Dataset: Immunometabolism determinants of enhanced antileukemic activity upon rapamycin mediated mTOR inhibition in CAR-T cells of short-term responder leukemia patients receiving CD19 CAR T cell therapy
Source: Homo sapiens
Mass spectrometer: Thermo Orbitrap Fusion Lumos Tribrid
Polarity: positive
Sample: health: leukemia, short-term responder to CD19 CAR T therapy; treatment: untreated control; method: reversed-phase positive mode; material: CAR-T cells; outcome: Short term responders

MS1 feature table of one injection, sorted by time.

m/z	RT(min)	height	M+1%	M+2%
307.2257	13.51	4.4e5	-	-
756.5540	13.51	3.1e5	-	-
191.1431	13.52	6.9e5	-	-
231.2110	13.52	4.2e5	-	-
511.2899	13.52	3.1e5	-	-
267.2319	13.53	8.6e5	-	-
555.2774	13.53	4.8e5	-	-
249.2213	13.53	4.0e5	-	-
509.2733	13.53	3.3e5	-	-
251.1642	13.54	1.1e6	-	-
100.0135	13.54	3.6e5	-	-
525.2673	13.54	3.4e5	-	-
256.2271	13.55	6.0e5	-	-
310.2015	13.55	4.5e5	-	-
534.2554	13.55	4.4e5	-	-
374.2901	13.55	3.9e5	-	-
537.2671	13.55	3.5e5	-	-
471.2578	13.55	3.0e5	-	-
557.2932	13.56	6.8e5	-	-
243.1954	13.56	4.3e5	-	-
225.1851	13.56	2.9e5	-	-
172.1696	13.57	4.6e5	-	-
809.5868	13.57	3.9e5	-	-
615.3350	13.58	4.8e5	-	-
631.3299	13.59	5.0e5	-	-
581.3306	13.59	3.9e5	-	-
221.1902	13.59	3.3e5	-	-
290.1965	13.59	3.1e5	-	-
348.2380	13.59	2.9e5	-	-
674.5048	13.60	1.2e6	37	-
409.1841	13.60	3.2e5	-	-
326.3782	13.61	8.0e5	-	-
111.5218	13.61	6.7e5	-	-
355.0699	13.61	6.2e5	-	-
249.1846	13.61	5.0e5	-	-
191.1795	13.62	6.3e5	-	-
527.2837	13.62	3.3e5	-	-
393.1890	13.62	3.3e5	-	-
689.3715	13.62	3.3e5	-	-
404.2282	13.62	3.1e5	-	-
